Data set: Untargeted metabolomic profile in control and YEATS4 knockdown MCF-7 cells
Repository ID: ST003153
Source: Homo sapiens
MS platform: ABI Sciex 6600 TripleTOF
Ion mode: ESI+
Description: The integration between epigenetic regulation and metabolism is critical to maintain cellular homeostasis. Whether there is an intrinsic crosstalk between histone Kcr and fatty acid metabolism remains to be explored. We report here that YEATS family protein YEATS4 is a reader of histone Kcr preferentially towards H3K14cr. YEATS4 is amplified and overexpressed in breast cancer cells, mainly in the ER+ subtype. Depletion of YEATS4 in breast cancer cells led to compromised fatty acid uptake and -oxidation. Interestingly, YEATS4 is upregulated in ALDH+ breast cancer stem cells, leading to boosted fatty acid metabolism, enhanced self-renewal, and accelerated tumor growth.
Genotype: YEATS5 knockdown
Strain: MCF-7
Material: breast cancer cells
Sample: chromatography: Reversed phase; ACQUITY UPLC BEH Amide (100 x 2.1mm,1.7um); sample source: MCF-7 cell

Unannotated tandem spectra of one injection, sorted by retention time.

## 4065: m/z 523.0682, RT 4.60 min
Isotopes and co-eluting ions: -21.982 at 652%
126.0250: 63
148.0099: 999
273.0308: 555
398.0366: 191

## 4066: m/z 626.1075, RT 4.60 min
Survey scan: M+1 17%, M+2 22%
126.0266: 71
251.0458: 999
376.0663: 148

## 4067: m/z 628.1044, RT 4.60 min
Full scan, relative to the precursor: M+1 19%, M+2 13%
126.0266: 106
251.0480: 999
253.0427: 451
376.0691: 201
378.0694: 156

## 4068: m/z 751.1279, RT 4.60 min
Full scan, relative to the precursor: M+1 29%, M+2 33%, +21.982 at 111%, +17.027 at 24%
126.0266: 153
251.0436: 378
253.0405: 90
376.0609: 943
501.0897: 999
626.1113: 76

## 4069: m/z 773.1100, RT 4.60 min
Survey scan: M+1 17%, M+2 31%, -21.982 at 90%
398.0479: 204
523.0703: 999
648.0930: 42
773.1138: 55

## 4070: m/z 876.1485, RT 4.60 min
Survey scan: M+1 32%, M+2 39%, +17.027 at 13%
251.0458: 80
376.0745: 61
398.0450: 49
501.0865: 536
523.0735: 188
626.1077: 999
751.1047: 119

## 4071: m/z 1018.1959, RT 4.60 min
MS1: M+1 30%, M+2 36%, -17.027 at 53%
501.0771: 58
626.1113: 235
751.1279: 601
813.6257: 56
876.1521: 999
1001.1548: 175

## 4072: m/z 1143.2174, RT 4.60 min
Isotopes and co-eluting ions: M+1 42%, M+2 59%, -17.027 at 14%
751.1201: 179
876.1479: 333
1001.1682: 999
1018.1910: 55
1126.1649: 148

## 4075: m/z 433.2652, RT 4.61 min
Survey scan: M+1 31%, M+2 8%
61.0134: 88
84.0856: 176
84.9733: 88
86.0976: 999
104.0592: 88
110.0761: 176
126.0252: 88
129.1060: 352
130.0868: 264
134.9857: 88
146.0741: 88
147.1189: 352
156.0848: 88
183.0873: 176
260.2065: 609
288.9905: 176
307.9801: 264
433.2683: 521

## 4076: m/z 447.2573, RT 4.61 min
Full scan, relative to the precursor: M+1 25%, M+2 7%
70.0655: 33
72.0796: 167
85.1055: 33
86.0989: 100
99.1133: 33
112.0890: 67
113.0732: 33
116.0712: 133
126.0252: 100
142.1014: 133
146.0690: 67
149.0291: 67
158.1034: 67
175.1226: 356
251.0460: 67
257.1663: 316
386.9642: 67
447.2571: 999

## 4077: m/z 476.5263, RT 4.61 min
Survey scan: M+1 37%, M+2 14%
126.0236: 107
163.9832: 71
257.1708: 71
288.9929: 999
306.9968: 71
345.0673: 71
414.0106: 688
415.0178: 107
435.9843: 179
447.2482: 310
451.9594: 71

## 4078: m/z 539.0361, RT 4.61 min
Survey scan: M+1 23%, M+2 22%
163.9796: 139
288.9952: 564
414.0192: 999

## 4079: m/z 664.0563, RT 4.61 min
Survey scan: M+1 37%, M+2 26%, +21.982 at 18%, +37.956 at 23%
163.9796: 44
288.9952: 44
414.0134: 999

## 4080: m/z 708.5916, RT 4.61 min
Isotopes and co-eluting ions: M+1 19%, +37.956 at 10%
126.0283: 129
175.0779: 65
242.1481: 129
251.0438: 129
270.0043: 65
288.9905: 65
297.2213: 65
323.1428: 65
358.3609: 65
376.0585: 65
395.0397: 947
396.0432: 999
399.9009: 65
409.8945: 65
414.0163: 661
428.0072: 65
458.0509: 65
458.5443: 194

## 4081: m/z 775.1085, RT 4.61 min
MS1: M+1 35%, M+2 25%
376.0585: 56
395.0397: 84
396.0348: 112
398.0370: 158
399.0526: 56
400.0386: 157
501.0807: 84
523.0707: 605
524.0612: 112
525.0590: 999
650.0843: 112
775.1008: 140

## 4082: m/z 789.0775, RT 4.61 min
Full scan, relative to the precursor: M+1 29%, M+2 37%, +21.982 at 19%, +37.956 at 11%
414.0106: 722
476.5208: 40
539.0367: 999
601.5517: 40
664.0508: 452
789.0727: 50

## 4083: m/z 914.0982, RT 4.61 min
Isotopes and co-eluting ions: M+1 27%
414.0106: 180
539.0302: 335
664.0580: 810
726.5702: 79
789.0688: 999

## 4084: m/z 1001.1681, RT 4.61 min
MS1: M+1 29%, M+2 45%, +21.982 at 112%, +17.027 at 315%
209.9317: 65
278.9236: 65
304.3383: 65
347.1328: 65
411.7119: 65
416.3960: 65
431.8945: 65
501.0744: 65
536.1431: 65
539.0432: 65
564.0530: 65
606.3247: 65
626.1188: 395
630.6176: 65
664.0471: 323
751.1362: 999
789.0648: 407
876.1487: 258

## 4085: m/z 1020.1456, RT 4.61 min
80.9061: 99
307.3293: 99
323.9163: 99
501.0870: 99
613.4222: 99
621.5837: 99
626.0872: 197
707.5920: 296
751.1246: 395
753.1404: 395
770.1085: 395
789.0845: 197
831.0199: 197
832.6129: 197
878.1383: 999
895.1279: 197
895.4307: 197
1003.1667: 494

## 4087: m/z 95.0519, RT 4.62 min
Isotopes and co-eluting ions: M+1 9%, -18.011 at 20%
41.0415: 80
50.0164: 80
51.0253: 200
53.0426: 80
54.0029: 80
55.0187: 80
65.0440: 40
66.0498: 40
77.0410: 999
81.0351: 40

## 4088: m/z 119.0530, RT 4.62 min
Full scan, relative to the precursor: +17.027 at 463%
55.0542: 92
56.0587: 303
58.0672: 55
65.0395: 999
73.0853: 163
75.0264: 44
91.0571: 879

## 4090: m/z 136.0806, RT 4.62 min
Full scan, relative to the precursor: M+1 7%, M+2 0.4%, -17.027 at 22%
65.0406: 154
77.0410: 63
91.0571: 999
107.0538: 182

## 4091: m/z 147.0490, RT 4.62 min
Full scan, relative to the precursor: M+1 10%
65.0395: 392
84.0817: 400
91.0571: 999
119.0532: 223

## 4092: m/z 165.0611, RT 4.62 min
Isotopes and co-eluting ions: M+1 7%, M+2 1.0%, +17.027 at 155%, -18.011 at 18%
53.0406: 57
65.0383: 77
77.0397: 497
82.9989: 283
91.0571: 497
95.0507: 999
101.0083: 42
103.0581: 62
105.0479: 42
111.0055: 150
119.0501: 300
123.0485: 288

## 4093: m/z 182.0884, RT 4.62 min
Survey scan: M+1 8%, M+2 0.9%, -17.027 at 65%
77.0410: 63
91.0571: 999
95.0521: 329
119.0532: 449
123.0485: 345
136.0802: 317

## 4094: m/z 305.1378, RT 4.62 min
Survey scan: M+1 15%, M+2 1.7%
91.0571: 888
95.0521: 201
110.0746: 550
112.0905: 725
119.0532: 364
123.0485: 399
124.0780: 283
136.0802: 366
150.0602: 999
156.0830: 203
199.0938: 270
200.0885: 194
214.1062: 274
226.1064: 327
232.1157: 341
243.1332: 343
244.1181: 309
270.0967: 647

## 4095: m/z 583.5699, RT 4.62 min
83.0604: 165
110.0731: 706
112.0920: 572
124.0811: 367
150.0602: 714
156.0777: 277
199.0938: 387
214.1062: 368
226.1064: 697
232.1221: 384
242.0978: 222
243.1332: 444
244.1159: 472
259.1308: 207
261.1482: 277
270.0967: 999
288.1167: 207
305.1331: 533

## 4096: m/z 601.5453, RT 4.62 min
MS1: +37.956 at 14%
43.9228: 190
68.9582: 163
182.0733: 190
356.0421: 190
402.1129: 190
412.9018: 190
414.0163: 999
420.0835: 190
421.0634: 380
435.9755: 380
477.0394: 190
509.9628: 190
511.0679: 380
539.0302: 190
557.2646: 190
560.9898: 190
575.8361: 190
583.3370: 949

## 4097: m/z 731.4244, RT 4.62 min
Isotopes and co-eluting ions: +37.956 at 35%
79.9482: 101
125.0866: 101
169.9722: 101
194.0986: 101
235.0044: 101
243.9732: 101
268.1416: 101
341.1859: 101
346.9678: 101
373.2268: 999
414.0020: 202
438.2644: 202
460.2552: 403
550.1019: 303
608.3543: 202
626.3826: 797
695.3870: 202
713.4246: 202

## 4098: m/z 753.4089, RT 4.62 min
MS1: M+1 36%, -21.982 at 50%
269.7711: 5
373.2349: 11
378.0616: 5
465.0131: 5
506.8542: 5
512.0024: 5
550.0755: 5
550.5041: 5
553.2906: 5
571.0438: 5
572.0820: 5
620.3649: 11
644.0248: 11
648.3655: 11
729.9988: 11
731.4500: 22
735.3892: 11
753.4104: 999
